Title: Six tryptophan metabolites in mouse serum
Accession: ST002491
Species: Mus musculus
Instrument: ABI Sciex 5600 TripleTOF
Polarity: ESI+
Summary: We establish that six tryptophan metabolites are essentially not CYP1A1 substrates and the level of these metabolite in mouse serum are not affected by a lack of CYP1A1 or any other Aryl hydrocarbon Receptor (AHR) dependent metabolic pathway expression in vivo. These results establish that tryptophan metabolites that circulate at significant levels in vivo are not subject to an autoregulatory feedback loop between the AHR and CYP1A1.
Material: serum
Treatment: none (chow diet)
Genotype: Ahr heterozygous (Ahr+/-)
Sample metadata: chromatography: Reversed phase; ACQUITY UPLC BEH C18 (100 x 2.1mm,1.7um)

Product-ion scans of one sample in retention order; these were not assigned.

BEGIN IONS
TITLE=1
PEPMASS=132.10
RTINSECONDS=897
62.929 100
63.933 14
71.933 14
86.100 28
103.956 53
END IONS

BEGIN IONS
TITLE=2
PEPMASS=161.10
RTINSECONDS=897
57.936 12
133.061 64
161.097 100
END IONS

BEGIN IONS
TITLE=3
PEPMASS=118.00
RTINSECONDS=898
58.065 100
59.073 34
59.931 21
61.926 9
72.939 5
72.945 4
76.933 18
END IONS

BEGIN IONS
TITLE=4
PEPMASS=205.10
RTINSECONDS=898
77.037 5
123.082 100
131.084 7
149.024 30
END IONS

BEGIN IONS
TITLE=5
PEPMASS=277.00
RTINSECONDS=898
93.073 6
109.098 7
116.986 42
122.916 7
147.127 24
217.192 100
231.141 10
259.174 10
END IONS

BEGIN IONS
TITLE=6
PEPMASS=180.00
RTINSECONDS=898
63.002 45
70.074 47
108.080 29
138.964 100
END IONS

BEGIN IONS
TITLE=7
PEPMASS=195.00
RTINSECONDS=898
65.038 8
67.054 4
77.038 27
95.047 48
121.028 43
123.084 6
139.037 18
149.061 25
163.077 33
167.069 100
END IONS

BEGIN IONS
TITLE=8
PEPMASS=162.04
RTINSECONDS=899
57.934 4
70.069 21
73.029 100
98.964 12
116.070 66
131.084 11
133.061 6
END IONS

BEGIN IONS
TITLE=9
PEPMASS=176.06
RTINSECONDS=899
131.072 100
END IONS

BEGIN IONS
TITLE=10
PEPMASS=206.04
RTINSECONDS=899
124.081 88
160.102 100
END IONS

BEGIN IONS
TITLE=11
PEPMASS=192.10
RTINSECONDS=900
192.113 100
192.143 40
192.177 13
END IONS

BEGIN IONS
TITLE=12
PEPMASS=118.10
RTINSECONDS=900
55.936 3
57.935 9
58.065 100
58.944 3
59.073 22
59.930 17
61.925 3
71.929 5
72.935 6
76.932 22
END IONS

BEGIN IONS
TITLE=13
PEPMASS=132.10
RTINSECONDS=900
61.927 17
62.928 100
63.927 12
103.960 45
END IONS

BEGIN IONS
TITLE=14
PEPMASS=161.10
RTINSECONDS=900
77.041 27
91.057 17
103.057 37
105.075 50
133.062 24
133.069 14
133.103 7
146.084 44
161.102 100
END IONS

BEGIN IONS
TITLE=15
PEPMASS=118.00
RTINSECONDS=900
58.066 100
58.944 3
59.072 35
59.931 9
61.929 17
71.927 6
72.934 3
72.941 3
76.934 17
END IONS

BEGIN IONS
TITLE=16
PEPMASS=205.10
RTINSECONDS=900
67.053 11
95.082 7
105.072 21
115.055 15
123.080 100
145.099 17
205.096 15
END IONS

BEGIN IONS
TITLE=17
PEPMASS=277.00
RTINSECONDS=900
101.020 28
121.105 50
133.100 74
147.109 100
160.966 35
161.132 83
184.064 25
213.163 40
231.169 42
259.202 44
END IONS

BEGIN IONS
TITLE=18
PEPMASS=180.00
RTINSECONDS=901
108.077 100
END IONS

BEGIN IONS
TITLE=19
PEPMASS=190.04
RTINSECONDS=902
62.928 100
END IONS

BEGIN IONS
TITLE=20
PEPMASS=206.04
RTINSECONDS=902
73.027 100
123.081 87
END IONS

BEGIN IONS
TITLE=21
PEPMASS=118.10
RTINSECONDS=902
57.935 2
58.065 100
59.074 22
59.929 19
61.925 6
71.931 10
72.935 5
76.932 15
91.054 4
END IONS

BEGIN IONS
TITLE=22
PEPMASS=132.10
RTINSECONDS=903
62.928 100
72.933 16
90.898 24
103.956 46
END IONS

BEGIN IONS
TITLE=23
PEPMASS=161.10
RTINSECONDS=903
57.931 12
91.053 11
119.083 35
133.062 59
146.080 19
161.103 100
END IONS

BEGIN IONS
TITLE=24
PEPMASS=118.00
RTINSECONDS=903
57.933 4
58.065 100
59.072 21
59.929 20
61.928 19
71.931 12
72.939 11
72.945 3
76.933 37
END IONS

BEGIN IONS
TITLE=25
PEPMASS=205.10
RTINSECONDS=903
69.075 7
122.966 6
123.079 100
149.015 10
149.022 10
149.130 10
201.000 16
END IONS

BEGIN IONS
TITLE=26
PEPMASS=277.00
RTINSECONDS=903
71.083 70
93.071 80
147.116 50
157.100 52
179.100 83
256.027 99
259.206 100
END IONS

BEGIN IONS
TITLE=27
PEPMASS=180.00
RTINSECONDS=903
56.961 100
134.099 77
END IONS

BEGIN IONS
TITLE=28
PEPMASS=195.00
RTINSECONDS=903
77.036 34
79.050 15
95.050 100
121.028 68
125.067 8
139.039 14
149.058 56
163.072 24
165.077 19
167.067 54
END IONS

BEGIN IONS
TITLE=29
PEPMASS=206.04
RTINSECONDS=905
92.060 100
END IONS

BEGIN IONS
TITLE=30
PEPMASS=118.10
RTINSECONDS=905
58.064 100
59.072 22
59.930 18
61.927 9
72.940 7
76.931 29
END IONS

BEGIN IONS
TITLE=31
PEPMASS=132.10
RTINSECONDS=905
61.930 15
62.928 100
63.927 7
86.099 10
90.901 10
103.949 11
103.958 30
END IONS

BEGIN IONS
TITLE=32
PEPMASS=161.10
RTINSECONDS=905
77.038 15
90.042 33
91.054 17
105.070 27
128.059 30
133.059 65
145.075 42
146.083 100
END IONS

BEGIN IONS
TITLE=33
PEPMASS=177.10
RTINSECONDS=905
57.935 15
65.037 18
91.056 16
94.899 100
100.957 19
115.054 13
135.924 51
149.024 57
159.110 10
177.098 11
END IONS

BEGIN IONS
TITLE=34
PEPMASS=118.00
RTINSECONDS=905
55.932 3
58.065 100
59.072 26
59.928 21
61.929 5
71.923 5
72.936 7
76.932 16
89.933 7
END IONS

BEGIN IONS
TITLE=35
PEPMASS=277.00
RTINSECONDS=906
81.069 15
119.083 74
123.115 19
217.189 100
217.862 50
END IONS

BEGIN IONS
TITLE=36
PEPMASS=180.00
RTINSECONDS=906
67.055 35
134.095 100
END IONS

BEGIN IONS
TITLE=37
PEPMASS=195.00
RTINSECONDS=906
65.038 10
77.039 58
93.032 9
95.048 100
107.050 12
121.029 88
149.059 54
152.067 20
167.069 99
177.092 13
END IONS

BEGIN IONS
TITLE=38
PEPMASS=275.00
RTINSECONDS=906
125.868 3
131.084 13
171.102 37
189.095 4
193.128 16
217.126 92
232.144 100
233.152 4
233.852 30
257.175 59
END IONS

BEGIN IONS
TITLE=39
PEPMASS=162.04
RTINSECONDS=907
58.941 5
70.061 3
70.066 17
72.042 3
73.028 100
116.069 46
134.066 15
146.099 12
END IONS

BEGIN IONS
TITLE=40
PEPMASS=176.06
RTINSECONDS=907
93.897 63
93.903 31
134.096 100
145.090 78
158.043 54
END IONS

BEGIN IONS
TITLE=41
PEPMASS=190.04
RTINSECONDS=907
103.956 100
END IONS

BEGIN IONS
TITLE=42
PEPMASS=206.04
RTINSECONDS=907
206.191 100
END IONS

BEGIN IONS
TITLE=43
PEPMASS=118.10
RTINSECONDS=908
57.888 2
58.066 100
59.073 32
59.929 8
61.925 8
72.076 3
72.936 6
76.932 9
89.905 3
END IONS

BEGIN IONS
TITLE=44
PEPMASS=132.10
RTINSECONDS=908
61.928 2
62.928 100
90.900 3
102.952 12
103.955 29
END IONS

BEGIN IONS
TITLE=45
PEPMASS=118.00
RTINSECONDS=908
55.051 5
58.065 100
59.073 24
59.932 8
61.929 17
71.928 6
72.937 31
73.028 4
76.932 25
99.948 3
END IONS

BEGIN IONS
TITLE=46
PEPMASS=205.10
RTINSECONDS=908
105.068 9
121.028 7
121.099 2
123.079 100
144.979 2
148.992 2
149.025 21
END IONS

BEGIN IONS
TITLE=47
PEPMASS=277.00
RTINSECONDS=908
95.082 13
105.070 14
107.086 35
119.084 94
121.101 15
133.102 57
179.107 18
217.158 40
217.195 100
217.857 13
END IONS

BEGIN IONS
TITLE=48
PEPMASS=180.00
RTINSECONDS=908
108.080 100
END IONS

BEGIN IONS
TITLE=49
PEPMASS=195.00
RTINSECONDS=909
65.040 15
67.054 16
69.068 10
77.038 43
95.048 74
121.028 74
135.120 17
149.059 38
163.079 10
167.069 100
END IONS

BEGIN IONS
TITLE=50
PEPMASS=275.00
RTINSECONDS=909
69.071 20
105.068 22
109.877 17
127.883 43
131.087 31
193.119 23
217.125 40
232.146 100
257.168 18
257.180 22
END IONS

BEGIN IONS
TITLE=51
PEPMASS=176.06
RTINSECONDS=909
119.081 80
130.050 42
134.928 64
146.094 100
161.119 47
END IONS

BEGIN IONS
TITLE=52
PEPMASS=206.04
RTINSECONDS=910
73.028 26
123.081 100
END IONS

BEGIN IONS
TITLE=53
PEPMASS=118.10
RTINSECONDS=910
57.935 4
58.064 100
59.073 25
59.930 19
61.928 16
71.929 3
72.937 7
76.931 17
89.938 9
99.967 6
END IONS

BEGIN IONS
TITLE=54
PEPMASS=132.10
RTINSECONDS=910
61.926 18
62.927 100
72.938 6
86.097 9
90.900 7
103.957 35
END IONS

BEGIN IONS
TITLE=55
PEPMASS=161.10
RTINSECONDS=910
57.938 19
65.037 27
77.040 7
78.042 15
91.053 24
119.089 36
133.062 67
146.082 100
END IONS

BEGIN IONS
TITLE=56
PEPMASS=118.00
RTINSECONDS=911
58.065 100
59.071 18
59.928 11
61.925 17
71.930 2
72.937 8
76.931 21
END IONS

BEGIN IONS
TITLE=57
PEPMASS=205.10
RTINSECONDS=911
67.053 51
77.039 16
81.066 20
91.053 13
105.064 5
123.082 100
145.097 21
149.017 11
149.129 19
202.081 19
END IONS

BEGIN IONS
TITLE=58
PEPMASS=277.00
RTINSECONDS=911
95.083 50
117.074 83
119.083 37
121.100 37
123.111 56
133.098 54
159.118 43
207.105 24
217.194 100
235.169 85
END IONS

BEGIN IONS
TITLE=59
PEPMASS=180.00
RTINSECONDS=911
73.030 100
105.712 40
END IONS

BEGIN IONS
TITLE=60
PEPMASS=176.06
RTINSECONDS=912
92.904 100
END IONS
